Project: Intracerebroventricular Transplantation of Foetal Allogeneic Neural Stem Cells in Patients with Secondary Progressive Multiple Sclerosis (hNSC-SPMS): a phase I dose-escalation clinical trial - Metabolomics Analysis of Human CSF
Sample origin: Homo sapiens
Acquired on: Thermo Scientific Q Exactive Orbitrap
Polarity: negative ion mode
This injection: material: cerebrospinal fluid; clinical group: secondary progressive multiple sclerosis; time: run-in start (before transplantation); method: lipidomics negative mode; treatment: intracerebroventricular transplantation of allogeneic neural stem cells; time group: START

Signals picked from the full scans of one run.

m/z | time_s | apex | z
205.9974 | 204 | 1.0e4 | -
255.1718 | 204 | 1.0e4 | -
395.0693 | 204 | 9.8e3 | -
351.0166 | 204 | 9.8e3 | -
238.9899 | 204 | 3.4e4 | -
524.1126 | 204 | 1.9e4 | -
209.0930 | 204 | 1.6e4 | -
213.1242 | 204 | 1.5e4 | -
231.1432 | 204 | 1.3e4 | -
221.0489 | 204 | 1.2e4 | -
427.0027 | 204 | 1.0e4 | -
173.0814 | 204 | 9.7e3 | -
315.0065 | 204 | 9.5e3 | -
264.1358 | 204 | 9.4e3 | -
280.1671 | 204 | 9.1e3 | -
337.2366 | 205 | 2.1e4 | -
393.9633 | 205 | 1.5e4 | -
218.9990 | 205 | 1.2e4 | -
139.0503 | 205 | 8.5e3 | -
367.3586 | 205 | 6.9e4 | 1
595.1009 | 205 | 2.2e4 | 1
346.0123 | 205 | 1.4e4 | -
127.0865 | 205 | 1.2e4 | -
200.1734 | 205 | 1.1e4 | -
202.1445 | 205 | 1.0e4 | -
304.9793 | 205 | 9.5e3 | -
211.9190 | 205 | 9.2e3 | -
237.9923 | 205 | 3.2e4 | -
392.9658 | 205 | 1.6e4 | -
183.1021 | 205 | 1.2e4 | -
247.0140 | 205 | 1.2e4 | -
159.1018 | 205 | 1.0e4 | -
347.9741 | 205 | 8.1e3 | -
318.9944 | 206 | 2.2e4 | -
229.9296 | 206 | 1.7e4 | -
156.9801 | 206 | 1.2e4 | -
364.9888 | 206 | 1.1e4 | -
198.1244 | 206 | 1.1e4 | -
818.5936 | 206 | 5.0e4 | 1
191.9834 | 206 | 2.9e4 | -
184.1085 | 206 | 1.0e4 | -
187.1083 | 206 | 9.7e3 | -
448.0833 | 206 | 9.6e3 | -
141.0522 | 206 | 9.4e3 | -
192.1025 | 206 | 8.9e3 | -
132.0444 | 206 | 7.9e3 | -
474.3882 | 207 | 6.9e4 | -
222.6799 | 207 | 2.1e4 | -
422.1911 | 207 | 9.3e3 | -
381.3742 | 207 | 3.0e4 | -
126.0549 | 207 | 1.2e4 | -
238.1449 | 207 | 1.1e4 | -
536.3814 | 207 | 1.0e4 | -
232.1555 | 207 | 9.7e3 | -
220.9602 | 207 | 9.4e3 | -
509.3622 | 208 | 5.0e4 | 1
237.0289 | 208 | 2.3e4 | -
205.9614 | 208 | 1.8e4 | -
475.3833 | 208 | 1.2e4 | -
150.9879 | 208 | 8.5e3 | -
594.3762 | 208 | 2.0e4 | -
189.9838 | 208 | 1.8e4 | -
167.0443 | 208 | 9.3e3 | -
184.1338 | 208 | 9.0e3 | -
346.0013 | 208 | 8.5e3 | -
305.2162 | 208 | 8.2e3 | -
222.9770 | 209 | 3.3e4 | -
188.9713 | 209 | 1.5e4 | -
281.1876 | 209 | 1.1e4 | -
139.0503 | 209 | 9.9e3 | -
204.1238 | 209 | 9.3e3 | -
214.1893 | 209 | 8.5e3 | -
190.9855 | 209 | 1.3e4 | -
208.9499 | 209 | 2.4e4 | -
360.9772 | 209 | 1.5e4 | -
169.0863 | 209 | 1.1e4 | -
469.0297 | 209 | 1.1e4 | -
145.0860 | 209 | 8.2e3 | -
519.3914 | 210 | 4.2e4 | 1
535.4066 | 210 | 2.4e4 | -
214.1084 | 210 | 1.1e4 | -
341.2086 | 210 | 1.0e4 | -
245.1063 | 210 | 9.4e3 | -
131.0702 | 210 | 8.5e3 | -
511.3589 | 210 | 2.2e4 | -
172.9935 | 210 | 1.9e4 | -
395.3897 | 210 | 1.9e4 | -
199.0458 | 210 | 1.2e4 | -
180.0773 | 210 | 8.1e3 | -
130.0862 | 210 | 7.7e3 | -
593.3738 | 211 | 3.8e4 | -
157.0610 | 211 | 2.8e4 | -
655.5530 | 211 | 1.3e4 | -
647.1096 | 211 | 9.1e3 | -
315.0064 | 211 | 8.9e3 | -
134.0461 | 212 | 8.0e3 | -
257.1510 | 212 | 1.4e4 | -
547.4226 | 212 | 3.2e4 | -
143.9905 | 212 | 9.7e3 | -
223.3756 | 213 | 2.8e4 | -
222.6841 | 213 | 1.7e4 | -
160.0971 | 213 | 1.1e4 | -
270.2525 | 213 | 9.4e3 | -
192.8560 | 213 | 1.1e4 | -
171.0768 | 213 | 1.1e4 | -
311.0998 | 213 | 8.5e3 | -
243.0536 | 213 | 8.4e3 | -
505.0520 | 213 | 7.8e3 | -
247.0138 | 214 | 1.2e4 | -
212.9476 | 214 | 1.1e4 | -
279.1720 | 214 | 1.1e4 | -
240.1608 | 214 | 9.2e3 | -
215.0928 | 214 | 9.2e3 | -
203.9905 | 214 | 8.5e3 | -
527.2559 | 214 | 8.5e3 | -
174.0013 | 215 | 2.5e4 | -
171.0142 | 215 | 1.4e4 | -
220.0139 | 215 | 1.0e4 | -
223.1199 | 215 | 1.0e4 | -
142.0863 | 215 | 1.0e4 | -
162.0665 | 215 | 1.0e4 | -
425.2767 | 215 | 9.3e3 | -
320.9909 | 215 | 9.2e3 | -
145.0860 | 215 | 8.3e3 | -
719.1498 | 215 | 9.4e3 | -
185.0301 | 215 | 9.0e3 | -
281.1876 | 216 | 1.0e4 | -
207.0107 | 216 | 9.5e3 | -
548.4253 | 216 | 1.4e4 | -
209.0929 | 216 | 1.2e4 | -
251.1403 | 216 | 1.0e4 | -
235.1451 | 216 | 9.9e3 | -
238.1450 | 216 | 9.1e3 | -
535.4113 | 217 | 1.2e4 | -
182.0929 | 217 | 9.8e3 | -
182.1180 | 218 | 1.1e4 | -
215.1288 | 218 | 8.9e3 | -
233.1546 | 218 | 1.1e4 | -
184.1338 | 218 | 9.7e3 | -
261.1458 | 219 | 1.8e4 | -
200.1733 | 219 | 8.9e3 | -
618.4858 | 219 | 2.7e4 | -
214.1084 | 219 | 7.6e3 | -
655.5528 | 220 | 3.3e4 | 1
605.4468 | 220 | 1.4e4 | -
617.4831 | 221 | 5.1e4 | -
524.1124 | 221 | 1.2e4 | -
156.9801 | 221 | 1.1e4 | -
179.0559 | 221 | 1.0e4 | -
275.0454 | 221 | 1.0e4 | -
148.0507 | 221 | 9.1e3 | -
205.9973 | 221 | 8.9e3 | -
646.1320 | 221 | 1.1e4 | -
223.1201 | 221 | 9.8e3 | -
596.1223 | 221 | 9.2e3 | -
779.5180 | 222 | 1.1e4 | -
131.0702 | 222 | 1.0e4 | -
756.5303 | 222 | 9.1e3 | -
199.0972 | 222 | 8.2e3 | -
222.6788 | 222 | 1.9e4 | -
782.5471 | 222 | 1.4e4 | 1
779.5726 | 222 | 9.9e3 | -
177.9812 | 222 | 7.5e3 | -
222.6829 | 223 | 1.5e4 | -
473.2190 | 223 | 1.1e4 | -
240.1607 | 223 | 8.8e3 | -
188.0824 | 223 | 7.1e3 | -
285.2710 | 223 | 1.1e4 | -
683.5840 | 224 | 2.9e4 | 1
755.5278 | 224 | 1.4e4 | -
701.5418 | 224 | 6.0e4 | 1
243.1796 | 224 | 9.5e3 | -
357.1416 | 224 | 8.4e3 | -
425.2767 | 224 | 8.3e3 | -
673.5636 | 224 | 1.6e4 | -
747.5462 | 224 | 9.8e3 | -
204.1237 | 224 | 8.6e3 | -
704.5691 | 225 | 6.5e4 | 1
643.5765 | 225 | 3.0e4 | -
454.1725 | 225 | 9.6e3 | -
339.3271 | 225 | 9.5e3 | -
160.0970 | 225 | 9.3e3 | -
501.0878 | 225 | 1.1e4 | -
171.0657 | 225 | 7.7e3 | -
202.1081 | 226 | 1.5e4 | -
273.9789 | 226 | 9.9e3 | -
340.2036 | 226 | 9.3e3 | -
147.0553 | 226 | 7.5e3 | -
706.5727 | 226 | 1.4e4 | -
681.5510 | 226 | 9.7e3 | -
247.0138 | 226 | 9.4e3 | -
131.0702 | 226 | 9.0e3 | -
674.5681 | 227 | 1.1e4 | -
223.1198 | 227 | 9.8e3 | -
135.0552 | 227 | 9.3e3 | -
497.1680 | 227 | 9.2e3 | -
259.1219 | 227 | 7.5e3 | -
687.5795 | 227 | 7.4e4 | 1
764.5359 | 227 | 1.1e4 | -
737.5174 | 228 | 1.1e4 | -
